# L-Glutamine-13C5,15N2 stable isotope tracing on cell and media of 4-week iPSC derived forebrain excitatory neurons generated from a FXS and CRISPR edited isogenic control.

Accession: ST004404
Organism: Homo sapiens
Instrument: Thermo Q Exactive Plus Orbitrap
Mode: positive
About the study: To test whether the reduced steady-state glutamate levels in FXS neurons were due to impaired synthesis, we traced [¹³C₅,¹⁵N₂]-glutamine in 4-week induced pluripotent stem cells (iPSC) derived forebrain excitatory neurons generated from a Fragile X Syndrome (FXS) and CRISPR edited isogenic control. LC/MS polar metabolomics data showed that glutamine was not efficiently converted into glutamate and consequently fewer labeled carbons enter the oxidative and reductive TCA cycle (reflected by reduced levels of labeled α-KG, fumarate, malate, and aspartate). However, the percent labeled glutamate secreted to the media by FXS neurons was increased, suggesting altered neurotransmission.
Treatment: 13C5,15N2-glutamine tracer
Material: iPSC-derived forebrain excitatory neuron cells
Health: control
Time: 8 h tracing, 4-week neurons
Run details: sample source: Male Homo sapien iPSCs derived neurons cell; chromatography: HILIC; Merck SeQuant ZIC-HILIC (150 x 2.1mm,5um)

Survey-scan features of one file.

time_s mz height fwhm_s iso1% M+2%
381 320.143 3.2e5 16 23 -
381 141.102 3.1e5 74 - -
381 79.042 2.1e5 16 - -
381 190.144 1.9e5 17 - -
381 238.086 1.8e5 11 - -
381 241.085 1.4e5 22 - -
381 175.098 1.3e5 116 - -
381 133.076 1.0e5 44 - -
381 192.087 9.9e4 14 - -
381 167.118 7.5e4 24 - -
381 453.343 7.3e4 20 - -
381 187.144 7.3e4 27 - -
381 215.094 6.1e4 14 - -
382 339.195 6.1e5 14 - -
382 374.213 3.3e5 11 20 -
382 314.139 2.3e5 13 - -
382 376.060 1.9e5 14 - -
382 140.038 1.5e5 26 - -
382 202.108 1.0e5 64 - -
382 83.086 8.0e4 32 - -
382 147.055 7.8e4 32 - -
382 266.080 7.3e4 14 - -
384 260.113 6.7e5 14 15 -
384 80.050 5.0e5 14 - -
384 166.098 2.3e5 133 - -
384 356.218 1.6e5 13 - -
384 163.075 1.4e5 121 - -
384 154.134 1.3e5 60 - -
384 284.114 1.1e5 14 - -
384 193.095 9.4e4 22 - -
384 341.103 9.4e4 11 - -
384 115.095 9.4e4 39 - -
384 170.129 8.0e4 82 - -
384 183.113 7.6e4 39 - -
384 138.091 7.2e4 44 - -
385 76.095 6.5e5 11 - -
385 144.102 2.5e5 26 - -
385 300.105 2.2e5 16 - -
385 103.087 2.0e5 76 - -
385 196.064 1.6e5 13 - -
385 500.296 1.4e5 11 - -
385 203.077 1.3e5 13 - -
385 280.169 1.2e5 17 - -
385 140.070 1.0e5 43 - -
385 203.139 8.9e4 21 - -
385 228.123 7.6e4 14 - -
385 206.129 6.7e4 17 - -
385 150.066 6.5e4 24 - -
385 178.024 6.1e4 13 - -
387 118.090 7.7e5 14 - -
387 172.133 2.4e5 109 - -
387 245.057 1.7e5 13 - -
387 105.045 1.3e5 14 - -
387 263.135 1.0e5 17 - -
387 340.198 8.1e4 11 - -
387 313.176 7.7e4 20 - -
388 119.084 6.1e5 7 - -
388 336.120 1.6e5 14 - -
388 126.103 1.4e5 59 - -
388 123.067 1.4e5 61 - -
388 261.030 1.1e5 20 - -
388 94.066 1.1e5 77 - -
388 173.092 9.5e4 74 - -
388 132.077 8.6e4 37 - -
390 575.130 8.1e5 16 35 17
390 194.102 4.6e5 14 - -
390 531.269 2.7e5 14 - -
390 597.112 2.3e5 14 33 -
390 139.098 1.1e5 37 - -
390 165.113 9.0e4 27 - -
390 708.510 8.6e4 40 - -
390 188.093 7.7e4 49 - -
390 146.092 7.3e4 33 - -
390 205.109 6.7e4 16 - -
390 455.185 5.1e4 9 - -
391 198.124 1.6e5 77 - -
391 148.087 1.5e5 47 - -
391 193.108 1.1e5 103 - -
391 284.331 8.1e4 64 - -
391 181.108 7.9e4 89 - -
391 186.149 6.3e4 10 - -
391 154.990 6.3e4 9 - -
391 163.133 6.2e4 7 - -
391 237.052 5.1e4 20 - -
392 73.077 7.2e5 47 - -
392 124.087 6.6e5 72 - -
392 136.087 3.6e5 127 - -
392 139.087 3.1e5 89 - -
392 149.082 1.9e5 113 - -
392 175.108 1.9e5 57 - -
392 150.103 1.6e5 41 - -
392 137.071 1.4e5 31 - -
392 155.154 1.4e5 39 - -
392 108.069 1.1e5 43 - -
392 388.342 1.1e5 109 - -
392 124.112 1.1e5 102 - -
392 340.259 1.0e5 83 - -
392 284.164 9.7e4 13 - -
392 101.035 7.7e4 44 - -
394 74.061 8.2e5 54 - -
